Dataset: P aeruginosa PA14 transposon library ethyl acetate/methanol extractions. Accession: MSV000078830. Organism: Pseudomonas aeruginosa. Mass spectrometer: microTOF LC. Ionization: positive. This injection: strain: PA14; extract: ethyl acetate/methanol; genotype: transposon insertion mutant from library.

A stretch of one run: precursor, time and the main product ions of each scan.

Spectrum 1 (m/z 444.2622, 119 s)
Mass;norm. int.
244.1322;1.00
147.0784;0.44
173.1300;0.23
70.0677;0.22
227.1044;0.21
245.1307;0.20
231.0996;0.16
198.1275;0.08
213.1376;0.07
197.1271;0.07
130.0546;0.06
184.1019;0.05
438.0979;0.05
174.1393;0.05
229.1264;0.04
158.1242;0.04
211.1457;0.04
87.0590;0.04
230.1166;0.04
158.0521;0.04
101.0690;0.03
102.0518;0.03
199.0758;0.03
263.1074;0.03
218.1397;0.03
86.1018;0.03
215.1630;0.03
254.1376;0.03

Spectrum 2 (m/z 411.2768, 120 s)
Mass;norm. int.
213.1273;1.00
116.0739;0.13
171.1520;0.11
214.1321;0.08
70.0677;0.08
72.0816;0.03

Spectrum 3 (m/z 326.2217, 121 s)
Mass;norm. int.
213.1270;1.00
70.0659;0.16
229.1564;0.15
116.0748;0.14
183.1520;0.12
190.0364;0.12
214.1284;0.09
86.0988;0.08
215.1451;0.08
172.0453;0.06
248.0980;0.05
98.0611;0.05
180.1112;0.04
84.0876;0.04
123.0940;0.04
211.0904;0.04
216.1394;0.04
138.1297;0.04
184.0762;0.04
296.0885;0.04
180.0428;0.04
191.1033;0.04
107.1029;0.04
160.0297;0.03
114.0387;0.03
185.1761;0.03
195.1156;0.03
255.0634;0.03

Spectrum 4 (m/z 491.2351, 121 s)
Mass;norm. int.
229.1571;1.00
244.1336;0.43
182.0478;0.40
217.1381;0.25
341.1850;0.19
171.0778;0.17
120.0842;0.16
245.1313;0.15
263.0728;0.14
230.1498;0.12
342.1887;0.11
147.0788;0.10
98.0611;0.09
246.0473;0.09
427.2171;0.08
151.0874;0.07
247.1351;0.07
70.0669;0.07
154.0526;0.06
203.0744;0.06
183.1582;0.06
343.1837;0.06
470.2316;0.06
246.1342;0.06
101.0243;0.05
215.1458;0.05
101.0692;0.05
176.0606;0.05

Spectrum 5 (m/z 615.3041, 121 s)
Mass;norm. int.
247.1139;1.00
369.1791;0.12
240.1361;0.10
209.0947;0.09
248.1165;0.09
351.1668;0.08
129.1048;0.06
249.1092;0.04
222.1278;0.04
358.1481;0.03
150.0628;0.03
286.1427;0.03
181.1004;0.03

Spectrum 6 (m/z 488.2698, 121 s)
Mass;norm. int.
244.1321;1.00
341.1846;0.99
217.1358;0.83
229.1546;0.58
147.0803;0.42
245.1248;0.24
218.1400;0.21
342.1903;0.20
120.0790;0.20
261.1235;0.20
102.0583;0.11
182.0434;0.11
227.1104;0.11
129.0729;0.10
154.0554;0.10
226.1531;0.10
70.0666;0.10
209.0887;0.10
246.1342;0.09
430.9902;0.08
130.0512;0.08
98.0611;0.08
213.1264;0.07
116.0708;0.07
183.1566;0.07
255.1041;0.07
421.2147;0.07
428.2159;0.07

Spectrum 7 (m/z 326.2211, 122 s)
Mass;norm. int.
213.1253;1.00
214.1273;0.13
86.0962;0.11
116.0724;0.08
183.1541;0.08
70.0668;0.07
184.1623;0.06
146.0299;0.05
172.0452;0.05
211.1469;0.04
229.1589;0.04
190.0267;0.04
181.1057;0.03

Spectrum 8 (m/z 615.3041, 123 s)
Mass;norm. int.
247.1142;1.00
369.1754;0.22
240.1276;0.15
150.0613;0.14
248.1209;0.10
129.1078;0.10
229.1543;0.10
222.1278;0.08
209.0954;0.08
370.1831;0.06
249.1091;0.06
376.1505;0.05
212.1097;0.05
484.2379;0.05
323.1740;0.05
181.1067;0.05
351.1693;0.05
466.2346;0.04
386.1704;0.04
258.1133;0.04
197.1325;0.04
358.1398;0.04
339.2029;0.04
215.1430;0.04
387.1656;0.04
259.1142;0.04
368.1556;0.04
130.1068;0.03

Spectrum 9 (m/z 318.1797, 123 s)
Mass;norm. int.
300.1763;1.00
227.1219;0.46
244.1677;0.43
125.0739;0.42
70.0690;0.37
181.1045;0.30
147.1150;0.28
255.1142;0.27
226.1272;0.21
116.0827;0.17
130.0724;0.17
301.1745;0.17
102.0968;0.15
217.1241;0.15
129.1055;0.15
254.1404;0.14
186.0945;0.14
203.1194;0.14
128.0864;0.13
223.1384;0.13
243.1032;0.12
137.0827;0.12
100.1165;0.11
84.0407;0.11
85.0840;0.11
162.1082;0.11
191.0765;0.11
146.0530;0.11

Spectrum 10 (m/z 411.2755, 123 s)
Mass;norm. int.
213.1262;1.00
171.1531;0.13
116.0731;0.12
214.1249;0.11
199.1442;0.06
70.0668;0.06
213.0116;0.04
72.0832;0.03
156.0790;0.03
185.0977;0.03

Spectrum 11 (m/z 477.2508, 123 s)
Mass;norm. int.
229.1559;1.00
151.0665;0.48
157.0994;0.35
150.0593;0.32
214.0534;0.28
168.0707;0.24
215.0600;0.19
124.0438;0.18
230.1631;0.17
167.0857;0.16
243.1330;0.15
169.1340;0.14
378.1353;0.13
237.1282;0.13
249.0973;0.13
233.1306;0.13
201.1233;0.11
217.0869;0.10
225.1040;0.10
286.1562;0.10
160.0858;0.09
238.1174;0.09
247.1104;0.09
255.1545;0.09
318.0768;0.09
228.1456;0.08
231.1654;0.08
312.2097;0.08

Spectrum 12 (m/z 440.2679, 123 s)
Mass;norm. int.
212.1074;1.00
327.1673;0.87
213.0947;0.60
196.0651;0.56
183.1533;0.48
211.1437;0.47
229.1526;0.40
326.2074;0.28
195.0791;0.26
230.1177;0.20
167.0860;0.20
116.0690;0.17
184.1134;0.17
328.1674;0.15
173.0906;0.13
239.1443;0.13
242.0708;0.13
98.0609;0.13
169.1375;0.12
231.1108;0.12
97.0662;0.11
114.0793;0.11
160.0697;0.11
136.0846;0.10
220.1493;0.10
292.1310;0.10
327.0398;0.10
181.0900;0.10

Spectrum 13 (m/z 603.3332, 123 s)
Mass;norm. int.
244.1311;1.00
197.1353;0.24
227.1074;0.18
147.0789;0.16
169.1340;0.16
360.1973;0.15
407.1967;0.13
245.1284;0.13
327.1781;0.13
217.0862;0.08
261.1308;0.08
130.0632;0.08
233.1367;0.07
362.6791;0.05
203.1013;0.05
239.0950;0.05
422.6803;0.05
433.2418;0.05
199.1104;0.05
583.2778;0.05
126.0531;0.05
267.1118;0.05
96.0828;0.04
115.0959;0.04
241.0900;0.04
441.2434;0.04
504.2466;0.04
99.0543;0.04

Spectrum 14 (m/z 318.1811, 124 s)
Mass;norm. int.
300.1743;1.00
244.1699;0.46
301.1740;0.38
120.0860;0.33
227.1264;0.31
125.0735;0.30
181.1021;0.20
147.1140;0.19
255.1102;0.18
86.0982;0.15
217.1350;0.13
84.0511;0.13
174.0720;0.12
153.1019;0.12
256.1227;0.11
98.0595;0.10
84.0838;0.10
151.0968;0.09
272.1776;0.09
130.0818;0.09
226.1581;0.09
228.1332;0.09
205.1137;0.08
260.0971;0.07
129.0983;0.07
173.1265;0.07
302.1680;0.07
203.1306;0.07

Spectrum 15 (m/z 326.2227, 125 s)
Mass;norm. int.
213.1264;1.00
70.0674;0.13
116.0731;0.11
214.1327;0.09
86.0973;0.07
183.1504;0.05
215.1396;0.05

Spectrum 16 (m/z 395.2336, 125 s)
Mass;norm. int.
266.1292;1.00
110.0753;0.63
155.0972;0.56
217.1205;0.51
249.1002;0.38
363.1744;0.30
211.1470;0.27
267.1340;0.21
209.0970;0.20
199.1063;0.17
245.1127;0.17
276.1766;0.16
218.1145;0.13
244.1707;0.13
314.1785;0.13
156.0870;0.12
238.1279;0.12
327.1600;0.10
342.1606;0.09
345.1619;0.09
101.0690;0.09
334.2137;0.09
296.1648;0.09
317.1616;0.09
339.2156;0.09
169.0669;0.08
212.1572;0.08
246.1147;0.08

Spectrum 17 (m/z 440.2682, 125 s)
Mass;norm. int.
212.1070;1.00
327.1669;0.61
196.0628;0.41
230.1164;0.41
213.0955;0.36
229.1583;0.33
184.1112;0.26
183.1510;0.21
70.0669;0.18
211.1456;0.16
167.0826;0.12
310.1476;0.12
171.0766;0.11
86.0982;0.11
326.1925;0.10
308.1620;0.09
264.1343;0.08
227.1168;0.07
110.0782;0.07
116.0670;0.07
182.0889;0.07
325.1860;0.07
328.1732;0.07
125.0763;0.06
181.1106;0.06
311.1468;0.06
245.1426;0.06
244.1777;0.06

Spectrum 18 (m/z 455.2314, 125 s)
Mass;norm. int.
215.1424;1.00
167.0850;0.11
216.1435;0.11
213.0871;0.10
195.0835;0.08
181.1023;0.06
245.1179;0.05
330.9822;0.05
281.1142;0.05
211.1434;0.04
84.0480;0.04
255.0982;0.04
169.1376;0.04
70.0608;0.04
230.1429;0.03
292.1306;0.03
227.1133;0.03
253.1326;0.03
98.0577;0.03

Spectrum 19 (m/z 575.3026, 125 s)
Mass;norm. int.
217.1319;1.00
428.2168;0.97
245.1320;0.50
331.1644;0.47
226.1246;0.42
234.1093;0.27
216.1006;0.25
215.1436;0.24
110.0771;0.20
332.1603;0.20
197.1326;0.19
476.2517;0.16
575.2941;0.16
120.0812;0.15
227.1225;0.15
429.2134;0.14
314.1437;0.14
195.1180;0.13
230.1212;0.13
267.1119;0.12
348.2000;0.11
143.1178;0.11
430.2144;0.11
199.1291;0.11
99.0543;0.10
209.0946;0.10
244.1334;0.10
470.2400;0.10

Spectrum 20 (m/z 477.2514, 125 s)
Mass;norm. int.
378.1301;1.00
229.1580;0.60
237.1219;0.58
249.0942;0.34
138.0546;0.22
201.1260;0.22
221.1120;0.20
263.0760;0.19
235.0705;0.19
215.1358;0.16
398.2512;0.16
171.1078;0.15
295.1675;0.15
247.1177;0.14
379.1268;0.14
157.0975;0.14
208.1034;0.14
243.1232;0.14
140.0916;0.13
214.0489;0.13
226.1572;0.13
247.0369;0.13
343.1754;0.13
425.2133;0.13
70.0656;0.13
150.0469;0.13
168.0700;0.12
187.0714;0.12

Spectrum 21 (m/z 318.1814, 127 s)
Mass;norm. int.
300.1747;1.00
244.1707;0.58
227.1209;0.44
255.1194;0.28
160.0789;0.22
181.0971;0.19
153.1033;0.18
70.0680;0.18
301.1764;0.16
217.1332;0.15
84.0817;0.14
147.1199;0.14
120.0824;0.14
125.0734;0.12
130.0764;0.11
158.0642;0.11
203.1166;0.09
228.1277;0.09
226.1594;0.08
136.0847;0.08
245.1687;0.08
283.1411;0.07
201.1276;0.06
186.0965;0.06
254.1394;0.06
174.0806;0.06
148.0813;0.05
245.1033;0.05

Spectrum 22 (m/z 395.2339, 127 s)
Mass;norm. int.
266.1289;1.00
110.0723;0.73
155.0958;0.56
249.1000;0.55
217.1191;0.52
221.1072;0.19
245.1145;0.19
70.0684;0.18
339.1963;0.16
176.0872;0.16
328.1445;0.15
120.0850;0.14
251.1087;0.13
235.1209;0.12
267.1302;0.11
218.1298;0.11
363.1911;0.10
314.1777;0.10
334.1907;0.09
199.1133;0.09
296.1570;0.08
322.1798;0.08
138.1371;0.08
178.1343;0.07
304.1710;0.07
225.1387;0.06
346.1552;0.06
151.0873;0.06

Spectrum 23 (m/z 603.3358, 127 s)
Mass;norm. int.
244.1331;1.00
197.1333;0.22
147.0790;0.17
245.1337;0.13
169.1356;0.10
407.1947;0.09
261.1298;0.09
233.1335;0.06
360.1973;0.06
504.2513;0.05
505.2509;0.04
136.0789;0.04
227.1045;0.04

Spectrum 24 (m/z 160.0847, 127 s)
Mass;norm. int.
117.0599;1.00
118.0710;0.48
95.0522;0.47
130.0706;0.23
131.0735;0.20
132.0847;0.17
145.0582;0.17
115.0482;0.16
77.0413;0.15
116.0485;0.15
105.0417;0.14
142.0676;0.12
104.0641;0.11

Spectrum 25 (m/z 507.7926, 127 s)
Mass;norm. int.
217.1221;1.00
314.1700;0.95
110.0766;0.57
191.0846;0.55
346.1555;0.42
474.2081;0.42
237.1189;0.37
266.1266;0.32
363.1773;0.29
70.0680;0.28
169.1358;0.25
155.0943;0.25
328.1838;0.23
345.1705;0.23
446.2153;0.22
218.1209;0.21
102.0786;0.16
207.1128;0.16
476.2537;0.16
208.1143;0.16
181.1026;0.16
209.0885;0.15
300.1552;0.15
473.2090;0.15
491.2404;0.15
448.2654;0.15
286.1486;0.14
279.1425;0.13

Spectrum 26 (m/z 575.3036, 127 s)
Mass;norm. int.
428.2146;1.00
331.1657;0.84
217.1312;0.62
245.1348;0.54
226.1250;0.53
120.0869;0.32
429.2205;0.25
332.1624;0.24
229.1593;0.24
470.2404;0.21
243.1325;0.20
323.1737;0.18
198.1298;0.17
244.1340;0.17
240.1411;0.15
364.2272;0.15
185.0979;0.14
199.1080;0.14
203.1125;0.14
216.1078;0.12
314.1444;0.12
366.8306;0.12
341.1831;0.12
201.1206;0.12
231.1129;0.11
305.1651;0.11
387.1619;0.11
232.1199;0.11

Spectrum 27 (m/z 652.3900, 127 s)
Mass;norm. int.
314.1754;1.00
217.1203;0.22
339.2046;0.19
208.1105;0.14
322.1800;0.12
276.1721;0.11
634.3586;0.10
315.1799;0.09
209.0973;0.07
321.1946;0.06
296.1624;0.06
181.0999;0.05
427.2569;0.05
340.2068;0.04
436.2596;0.04
226.1235;0.04
183.1545;0.04
211.1452;0.03
213.1268;0.03

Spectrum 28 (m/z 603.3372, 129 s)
Mass;norm. int.
244.1342;1.00
197.1322;0.16
169.1369;0.13
147.0786;0.13
245.1336;0.12
261.1285;0.08
407.1960;0.07
227.1066;0.07
233.1337;0.05
360.1935;0.05
136.0793;0.05
504.2468;0.04

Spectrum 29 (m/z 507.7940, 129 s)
Mass;norm. int.
217.1214;1.00
314.1738;0.77
474.2101;0.50
191.0847;0.49
266.1291;0.44
346.1540;0.36
237.1199;0.27
345.1701;0.23
363.1819;0.22
110.0748;0.21
155.0977;0.20
208.1168;0.19
235.1187;0.19
446.2141;0.18
364.1880;0.18
70.0662;0.16
473.2273;0.14
223.1268;0.13
249.1044;0.13
476.2597;0.13
315.1802;0.13
328.6827;0.13
491.2420;0.12
475.2103;0.11
246.1296;0.11
272.1512;0.10
329.1705;0.10
213.1283;0.10

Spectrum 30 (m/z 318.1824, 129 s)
Mass;norm. int.
300.1746;1.00
227.1218;0.48
244.1673;0.39
255.1150;0.34
301.1646;0.27
125.0725;0.24
130.0693;0.24
102.0905;0.23
120.0874;0.20
181.0994;0.18
245.1548;0.16
84.0829;0.13
113.0835;0.12
254.1306;0.12
305.1836;0.12
310.9225;0.11
129.1024;0.11
142.0829;0.11
215.1480;0.11
228.1215;0.11
282.1623;0.11
110.0784;0.10
183.1521;0.10
86.0984;0.10
175.0990;0.10
97.0789;0.10
141.0818;0.10
165.0678;0.10
